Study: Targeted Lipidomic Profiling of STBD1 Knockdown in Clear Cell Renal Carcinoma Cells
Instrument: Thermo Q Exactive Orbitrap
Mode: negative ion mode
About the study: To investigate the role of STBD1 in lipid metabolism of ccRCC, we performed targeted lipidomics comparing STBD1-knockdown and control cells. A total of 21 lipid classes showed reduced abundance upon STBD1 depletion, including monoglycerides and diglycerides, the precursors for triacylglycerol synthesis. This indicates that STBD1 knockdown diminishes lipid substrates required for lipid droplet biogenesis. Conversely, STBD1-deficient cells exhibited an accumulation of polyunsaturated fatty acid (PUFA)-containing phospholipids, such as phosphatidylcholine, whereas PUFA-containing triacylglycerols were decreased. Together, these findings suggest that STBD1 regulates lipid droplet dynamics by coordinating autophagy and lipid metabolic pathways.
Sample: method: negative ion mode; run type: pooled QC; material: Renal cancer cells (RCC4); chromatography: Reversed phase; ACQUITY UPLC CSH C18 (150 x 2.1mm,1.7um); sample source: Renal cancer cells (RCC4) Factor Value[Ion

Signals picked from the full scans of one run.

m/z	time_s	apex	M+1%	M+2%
947.7731	814	4.6e4	-	-
859.6915	814	3.9e4	-	-
882.6218	814	1.8e4	-	-
710.6319	815	1.7e5	-	-
700.6025	815	1.7e5	57	-
1046.7744	815	1.4e5	63	23
784.6243	815	1.3e5	48	-
814.6352	815	9.1e4	50	-
732.6292	815	8.9e4	42	-
742.6584	815	8.6e4	50	-
727.6223	815	4.5e4	-	-
824.6093	815	3.3e4	-	-
243.9532	815	3.3e4	-	-
664.6261	815	3.0e4	-	-
810.6431	815	2.8e4	43	-
744.5543	815	2.4e4	-	-
852.6111	815	2.0e4	58	-
315.8339	815	1.8e4	-	-
644.8523	817	1.4e4	-	-
706.6371	820	6.0e4	-	-
671.5657	822	4.9e4	-	-
371.9015	822	3.8e4	25	-
507.8766	822	3.5e4	52	-
786.8445	822	3.3e4	-	-
443.8662	822	2.5e4	-	-
511.8536	822	2.2e4	-	-
918.8063	822	1.9e4	-	-
241.9464	822	1.8e4	-	-
783.4471	822	1.8e4	-	-
786.4032	822	1.6e4	-	-
760.6239	822	1.4e4	-	-
473.2833	824	1.4e5	35	-
656.8861	824	9.8e4	-	-
582.8816	824	9.0e4	-	-
236.1055	824	7.3e4	-	-
659.5400	824	7.0e4	-	-
650.8691	824	6.3e4	-	-
239.9494	824	6.0e4	-	-
239.9031	824	5.3e4	-	-
1085.7800	824	3.3e4	68	-
248.9840	824	3.2e4	-	-
661.5370	824	3.1e4	-	-
421.2276	824	2.8e4	-	-
900.6704	824	2.3e4	66	-
801.4442	824	2.3e4	-	-
344.1359	824	2.2e4	-	-
795.4409	824	2.1e4	-	-
365.8888	824	2.0e4	-	-
285.9090	824	2.0e4	-	-
299.9611	824	1.9e4	-	-
375.8785	824	1.9e4	-	-
558.8124	824	1.8e4	-	-
378.1540	824	1.8e4	-	-
785.4491	824	1.7e4	-	-
854.6263	824	1.7e4	-	-
491.3602	824	1.7e4	-	-
712.8394	824	1.6e4	-	-
390.9027	824	1.5e4	-	-
220.1468	824	1.5e4	-	-
769.4538	824	1.5e4	-	-
227.8942	824	1.5e4	-	-
912.7899	824	1.5e4	-	-
341.2701	824	1.5e4	-	-
712.5795	825	8.8e4	-	-
786.6391	825	7.5e4	47	-
724.8736	825	7.1e4	16	-
703.5473	825	6.1e4	50	31
229.8742	825	4.9e4	-	-
254.9171	825	3.3e4	-	-
794.4332	825	2.3e4	-	-
275.8799	825	1.9e4	-	-
781.5648	825	1.7e4	-	-
464.8790	825	1.6e4	-	-
231.8711	825	1.6e4	-	-
229.9205	827	2.2e4	-	-
231.9176	827	1.8e4	-	-
702.5501	827	1.7e4	-	-
844.8030	827	1.5e4	-	-
708.6526	829	1.0e5	49	-
942.7178	830	1.2e5	58	19
698.6239	830	7.7e4	-	-
1010.7065	830	3.4e4	51	-
725.6433	830	3.1e4	-	-
1078.6935	830	1.8e4	60	-
826.7677	830	1.7e4	-	-
694.7869	830	1.6e4	-	-
872.7203	832	1.0e5	62	-
279.8569	832	2.1e4	-	-
792.6127	832	1.6e4	-	-
699.6270	834	1.1e5	38	11
862.6911	834	6.2e4	-	-
796.6148	834	4.8e4	70	-
718.5555	834	3.2e4	-	-
715.6265	834	1.8e4	-	-
772.6602	835	1.7e5	51	38
782.6890	835	1.6e5	55	14
799.6781	835	5.1e4	-	-
1006.7859	835	4.4e4	68	-
570.8378	835	3.0e4	-	-
736.6830	835	2.3e4	-	-
367.9072	835	2.1e4	-	-
756.5705	837	1.4e5	-	-
754.5726	837	1.4e5	-	-
823.7668	837	1.2e5	-	-
752.6782	837	7.8e4	56	-
742.6496	837	7.3e4	-	-
743.6531	837	6.2e4	-	-
834.8000	837	5.7e4	-	-
1012.7688	837	4.7e4	-	-
890.6858	837	4.6e4	55	-
922.6528	837	4.5e4	-	-
990.6390	837	3.3e4	-	-
605.8896	837	2.6e4	-	-
267.1970	837	1.6e4	-	-
207.8365	837	1.6e4	-	-
916.7019	839	1.5e5	68	21
726.6618	839	8.4e4	-	-
716.6332	839	6.6e4	-	-
788.6394	839	4.1e4	-	-
986.7555	839	2.4e4	-	-
325.8626	839	1.8e4	-	-
1037.7795	840	5.9e4	103	-
636.8285	840	5.6e4	-	-
984.6895	840	4.8e4	-	-
390.8916	840	2.8e4	-	-
913.6262	840	2.8e4	-	-
672.8601	840	2.6e4	-	-
678.6410	842	1.9e5	52	-
952.7070	842	1.8e5	73	-
704.8868	842	9.3e4	-	-
668.6126	842	8.1e4	54	-
886.6081	842	6.6e4	69	-
705.9128	842	6.4e4	-	-
1011.7632	842	6.0e4	-	-
782.8325	842	5.0e4	-	-
249.1890	842	3.9e4	-	-
696.6754	842	3.9e4	-	-
1026.5937	842	3.6e4	-	-
745.6471	842	3.5e4	-	-
248.7592	842	3.3e4	-	-
854.8308	842	3.2e4	-	-
494.8371	842	2.9e4	-	-
387.2395	842	2.7e4	-	-
205.9880	842	2.6e4	-	-
471.3333	842	2.6e4	-	-
222.8778	842	2.3e4	-	-
402.8855	842	2.2e4	-	-
312.8758	842	2.0e4	-	-
229.1082	842	1.8e4	-	-
1032.6114	843	1.6e5	54	30
724.6464	843	1.5e5	-	-
773.4949	843	1.5e5	49	50
733.6449	843	1.2e5	72	-
806.6199	843	1.1e5	-	-
1100.5981	843	8.3e4	46	-
1022.5831	843	5.9e4	42	-
504.8652	843	5.7e4	-	-
954.5952	843	4.8e4	-	-
1236.5745	843	4.5e4	-	-
401.9260	843	4.4e4	-	-
776.5431	843	4.3e4	-	-
667.5142	843	4.2e4	-	-
1168.5868	843	4.2e4	-	-
674.7924	843	4.0e4	-	-
254.9264	843	3.7e4	-	-
860.8488	843	3.6e4	-	-
604.8728	843	3.6e4	-	-
322.9046	843	3.6e4	-	-
734.4981	843	3.5e4	-	-
326.2211	843	3.1e4	-	-
243.1965	843	3.1e4	-	-
699.4979	843	2.6e4	-	-
595.8601	843	2.5e4	-	-
213.0152	843	2.4e4	-	-
674.4855	843	2.4e4	-	-
283.2644	843	2.3e4	-	-
487.3225	843	2.2e4	-	-
673.8761	843	2.1e4	-	-
756.6735	845	1.8e5	39	-
746.6447	845	1.6e5	-	-
718.8565	845	4.6e4	-	-
748.6438	845	4.1e4	-	-
772.8031	845	2.9e4	-	-
327.2180	845	2.4e4	-	-
869.7149	851	1.4e4	66	-
662.8319	855	1.6e4	-	-
948.7759	856	2.8e4	40	-
706.8132	856	2.3e4	-	-
694.7871	856	1.8e4	-	-
739.6587	858	9.1e4	-	-
836.6451	858	6.9e4	55	-
758.5875	858	3.8e4	-	-
776.8157	858	1.9e4	-	-
982.7936	860	1.7e5	62	25
972.7650	860	7.6e4	66	55
903.7271	860	2.3e4	-	-
876.7076	861	9.7e4	60	54
646.8573	861	8.0e4	-	-
709.6560	861	7.0e4	-	-
954.7215	861	5.5e4	-	-
